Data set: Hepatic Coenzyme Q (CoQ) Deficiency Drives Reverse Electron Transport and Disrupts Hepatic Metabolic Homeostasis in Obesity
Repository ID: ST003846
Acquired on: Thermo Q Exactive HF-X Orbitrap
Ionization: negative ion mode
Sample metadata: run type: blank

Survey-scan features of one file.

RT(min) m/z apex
5.26 150.002 5.6e3
5.26 144.025 5.5e3
5.28 178.816 5.0e4
5.28 505.001 2.0e4
5.28 184.919 1.9e4
5.28 222.000 1.1e4
5.28 422.006 7.4e3
5.28 141.083 6.8e3
5.28 528.962 6.5e3
5.28 91.030 6.4e3
5.28 182.811 5.8e3
5.28 398.982 5.3e3
5.30 217.061 2.6e4
5.30 192.959 1.0e4
5.30 464.903 5.8e3
5.33 165.020 2.2e4
5.33 214.833 8.1e3
5.33 534.896 5.6e3
5.33 169.087 5.3e3
5.38 140.986 4.8e4
5.38 132.840 1.3e4
5.38 141.092 8.7e3
5.38 438.946 7.9e3
5.40 176.997 5.1e3
5.44 180.813 1.4e4
5.47 140.956 2.5e4
5.47 216.886 1.1e4
5.47 137.905 7.3e3
5.47 317.922 5.3e3
5.47 344.959 4.9e3
5.49 180.975 7.4e3
5.49 105.990 6.9e3
5.49 385.002 5.9e3
5.52 498.984 2.5e4
5.52 274.879 1.6e4
5.52 143.024 1.1e4
5.52 240.908 9.0e3
5.52 233.925 8.3e3
5.52 294.942 7.5e3
5.52 140.787 7.4e3
5.52 198.954 5.5e3
5.54 100.969 2.2e4
5.54 168.030 5.7e3
5.57 99.972 3.6e4
5.57 141.078 2.5e4
5.57 416.981 1.9e4
5.57 198.897 1.6e4
5.57 139.015 1.1e4
5.57 544.993 7.1e3
5.57 140.863 6.2e3
5.57 240.974 5.3e3
5.59 158.993 4.7e4
5.59 134.837 1.7e4
5.59 216.888 8.4e3
5.59 143.024 7.7e3
5.59 121.014 6.3e3
5.61 132.840 1.7e4
5.61 334.978 1.2e4
5.61 587.004 1.0e4
5.61 256.961 7.7e3
5.61 139.916 7.1e3
5.61 220.011 6.2e3
5.61 148.950 6.0e3
5.61 282.953 5.9e3
5.61 356.955 5.7e3
5.61 359.015 5.6e3
5.61 118.952 5.1e3
5.64 134.895 2.6e4
5.64 180.941 1.7e4
5.64 192.955 6.2e3
5.64 346.019 5.5e3
5.64 141.037 5.3e3
5.66 181.917 2.7e4
5.66 187.098 1.9e4
5.66 177.949 1.4e4
5.66 141.092 1.1e4
5.66 382.005 9.4e3
5.66 662.990 7.4e3
5.66 276.943 7.4e3
5.66 240.871 7.3e3
5.68 141.043 9.8e3
5.68 181.960 7.1e3
5.68 197.093 7.0e3
5.68 354.925 6.8e3
5.68 183.898 5.5e3
5.70 140.998 7.9e3
5.70 129.019 7.8e3
5.73 140.925 3.2e4
5.73 140.957 2.1e4
5.73 132.784 1.0e4
5.73 157.997 7.7e3
5.73 214.833 7.3e3
5.73 194.956 7.0e3
5.73 233.979 6.3e3
5.73 169.087 6.1e3
5.75 216.828 1.3e4
5.75 141.110 1.2e4
5.75 134.780 1.1e4
5.75 100.010 6.4e3
5.75 132.953 6.0e3
5.77 236.916 3.0e4
5.77 143.024 9.1e3
5.77 314.980 8.4e3
5.77 199.134 7.5e3
5.77 219.010 6.7e3
5.77 145.087 6.5e3
5.77 487.977 5.3e3
5.80 238.912 2.8e4
5.80 132.841 1.6e4
5.80 538.976 1.0e4
5.80 404.948 9.1e3
5.80 132.924 8.8e3
5.80 248.847 8.2e3
5.80 80.917 8.1e3
5.80 132.812 8.0e3
5.80 136.834 7.2e3
5.80 329.988 5.4e3
5.82 302.999 1.6e4
5.82 446.959 1.5e4
5.82 580.987 1.4e4
5.82 276.875 1.2e4
5.82 422.005 1.0e4
5.82 179.945 9.4e3
5.82 111.020 5.5e3
5.82 212.926 5.4e3
5.84 181.917 2.2e4
5.84 136.892 1.4e4
5.84 176.988 8.2e3
5.84 121.014 7.8e3
5.86 132.896 1.5e4
5.86 88.041 5.9e3
5.88 217.062 2.3e4
5.88 217.119 1.2e4
5.88 128.035 5.2e3
5.91 182.922 3.7e4
5.91 253.217 1.3e4
5.91 396.983 1.0e4
5.91 200.174 6.0e3
5.93 382.013 2.3e4
5.93 398.954 1.7e4
5.93 176.997 1.2e4
5.93 344.958 1.0e4
5.93 178.986 1.0e4
5.93 302.948 9.7e3
5.93 317.977 9.7e3
5.93 134.808 9.0e3
5.93 176.895 7.4e3
5.93 170.073 5.1e3
5.95 181.917 3.4e4
5.95 159.870 2.2e4
5.95 202.988 2.1e4
5.95 118.927 2.0e4
5.95 545.015 2.0e4
5.95 130.088 9.9e3
5.95 323.971 9.1e3
5.95 134.047 8.9e3
5.95 212.835 5.7e3
5.95 462.908 5.6e3
5.97 236.971 4.7e4
5.97 95.980 3.2e4
5.97 237.953 1.5e4
5.97 121.014 7.7e3
5.97 271.941 7.5e3
5.97 144.067 7.3e3
5.97 444.906 6.5e3
5.97 135.045 6.4e3
5.99 182.922 3.9e4
5.99 414.985 2.9e4
5.99 117.056 2.2e4
5.99 202.027 1.9e4
5.99 480.957 1.9e4
5.99 340.002 1.4e4
5.99 474.941 9.8e3
5.99 238.969 7.5e3
5.99 192.955 6.1e3
6.02 174.955 3.4e4
6.02 138.965 2.2e4
6.02 101.025 1.4e4
6.02 253.773 1.1e4
6.02 141.432 9.1e3
6.02 264.161 8.1e3
6.02 217.796 6.6e3
6.02 276.943 5.7e3
6.02 171.066 5.7e3
6.02 248.961 5.4e3
6.04 158.909 4.9e4
6.04 650.980 1.4e4
6.04 356.943 8.5e3
6.07 464.016 1.0e4
6.09 181.917 2.8e4
6.09 438.946 1.7e4
6.09 214.135 7.8e3
6.09 196.905 7.0e3
6.09 256.809 6.8e3
6.09 138.946 6.5e3
6.11 180.943 3.2e4
6.11 283.029 1.6e4
6.11 182.940 1.4e4
6.11 219.010 8.4e3
6.11 132.952 7.8e3
6.11 134.923 6.5e3
6.13 456.996 5.1e4
6.13 332.982 3.7e4
6.13 141.109 3.0e4
6.13 538.998 1.8e4
6.13 503.005 1.8e4
6.13 217.178 1.3e4
6.13 316.979 1.2e4
6.13 290.971 1.2e4
6.13 301.011 1.1e4
6.13 520.949 9.6e3
6.13 334.896 9.0e3
6.13 586.921 8.4e3
6.13 234.158 7.5e3
6.13 445.966 5.4e3
6.15 114.920 5.2e4
6.15 486.974 4.6e4
6.15 140.925 4.1e4
6.15 241.968 3.7e4
6.15 181.917 3.4e4
6.15 203.023 2.3e4
6.15 90.028 2.0e4
6.15 496.988 1.9e4
6.15 217.063 1.8e4
6.15 562.960 1.5e4
6.15 224.993 1.5e4
6.15 141.110 1.5e4
6.15 219.999 1.3e4
6.15 140.942 1.3e4
6.15 143.024 1.0e4
6.15 134.779 1.0e4
6.15 216.887 1.0e4
6.15 159.103 9.1e3
6.15 358.946 9.0e3
6.15 148.950 8.8e3
6.15 179.940 8.7e3
6.15 247.007 8.4e3
6.15 132.784 8.3e3
6.15 356.955 8.1e3
6.15 476.854 7.4e3
6.15 157.916 7.1e3
6.15 150.948 6.4e3
6.17 140.987 5.7e4
6.17 216.945 2.4e4
6.17 279.233 1.7e4
6.17 134.837 1.6e4
6.17 440.942 1.3e4
6.17 538.976 1.0e4
6.17 608.970 1.0e4
6.17 405.974 9.9e3
6.17 323.971 9.3e3
6.17 141.037 8.3e3
6.17 378.985 7.9e3
6.17 231.979 7.8e3
6.17 77.970 7.7e3
6.17 368.920 7.7e3
6.17 118.933 6.9e3
6.17 139.916 6.8e3
6.17 254.811 6.0e3
6.19 88.041 1.3e4
6.19 410.882 8.1e3
6.19 169.087 6.9e3
6.22 374.970 1.1e4
6.22 236.992 1.0e4
6.22 143.023 9.0e3
6.22 314.946 8.7e3
6.22 364.956 6.9e3
6.24 78.966 4.3e4
6.24 469.029 1.4e4
6.24 180.813 1.3e4
6.24 198.954 8.1e3
6.24 145.077 6.6e3
6.27 182.922 4.3e4
6.27 182.933 8.0e3
6.27 158.127 7.4e3
6.29 140.957 1.9e4
6.29 264.946 1.1e4
6.29 258.987 9.8e3
6.29 217.121 9.0e3
6.29 313.931 6.9e3
6.32 176.818 3.5e4
6.32 87.009 1.4e4
6.32 404.948 1.3e4
6.32 434.932 7.0e3
6.32 380.904 6.5e3
6.34 160.908 5.7e4
6.34 136.967 4.3e4
6.34 112.041 6.3e3
6.34 102.064 5.8e3
6.36 140.925 3.2e4
6.36 178.986 1.4e4
6.36 140.604 1.0e4
6.36 255.771 9.3e3
6.36 132.784 8.4e3
6.36 157.996 6.0e3
6.36 132.812 5.6e3
6.41 410.988 3.7e4
6.41 116.918 2.7e4
6.41 422.998 1.8e4
6.41 201.855 1.7e4
6.41 264.161 1.1e4
6.41 235.979 8.7e3
6.41 183.103 8.0e3
6.41 140.787 7.9e3
6.41 159.993 7.1e3
6.41 199.134 7.0e3
6.41 354.925 6.9e3
6.41 95.025 6.6e3
6.43 217.120 1.0e4
6.43 314.980 7.6e3
6.43 171.067 5.5e3
6.45 141.078 2.6e4
6.45 180.935 2.0e4
6.45 131.072 1.3e4
6.45 480.935 8.8e3
6.45 187.061 5.0e3
6.47 227.794 2.0e4
6.47 238.757 1.6e4
6.47 140.990 1.4e4
6.47 233.925 8.1e3
6.47 270.850 6.3e3
6.47 137.927 5.9e3
6.49 644.963 1.1e4
6.49 187.953 9.4e3
6.49 462.990 9.0e3
6.49 140.942 7.7e3
6.52 181.917 2.9e4
6.52 427.019 2.0e4
6.54 203.853 1.5e4
6.57 182.922 3.9e4
6.57 140.951 7.3e3
6.57 145.087 5.1e3
6.59 181.917 3.0e4
6.59 141.079 2.0e4
6.59 298.984 1.2e4
6.59 94.975 9.7e3
6.59 248.847 9.2e3
6.59 88.041 7.7e3
6.59 157.916 7.2e3
6.59 100.976 6.6e3
6.59 145.914 5.8e3
6.59 221.031 5.3e3
6.61 140.987 5.6e4
6.61 134.895 3.1e4
6.61 75.009 2.8e4
6.61 568.977 2.6e4
6.61 92.977 2.1e4
6.61 216.924 2.1e4
6.61 178.980 2.0e4
6.61 217.063 1.9e4
6.61 532.983 1.7e4
6.61 216.828 1.6e4
6.61 257.999 1.6e4
6.61 398.931 1.2e4
6.61 141.092 1.0e4
6.61 202.029 1.0e4
6.61 556.944 1.0e4
6.61 132.896 9.9e3
6.61 84.009 9.0e3
6.61 134.838 8.9e3
6.61 181.960 8.4e3
6.61 183.005 7.7e3
6.61 140.863 7.4e3
6.61 257.016 6.0e3
6.64 141.048 4.9e4
6.64 216.946 1.8e4
6.64 140.991 7.9e3
6.64 239.060 6.0e3
6.64 169.087 6.0e3
6.64 157.943 5.1e3
6.64 145.077 5.0e3
6.66 128.035 9.1e3
6.68 157.873 3.9e4
6.68 71.014 1.5e4
6.68 233.979 8.2e3
6.68 143.024 7.4e3
6.71 528.879 1.2e4
6.71 582.818 9.2e3
6.71 112.041 6.8e3
6.71 434.896 6.2e3
6.73 452.893 3.8e4
6.73 526.966 2.4e4
6.73 129.019 1.7e4
6.73 592.938 1.6e4
6.73 455.848 1.1e4
6.73 586.921 1.0e4
6.73 176.997 9.4e3
6.73 610.882 9.3e3
6.73 313.931 8.2e3
6.73 144.067 7.8e3
6.73 363.963 7.7e3
6.73 356.943 7.3e3
6.73 183.103 7.3e3
6.75 510.935 3.1e4
6.75 550.927 1.4e4
6.75 201.113 1.3e4
6.75 141.921 9.4e3
6.75 417.856 9.1e3
6.75 516.846 7.9e3
6.78 105.019 1.2e4
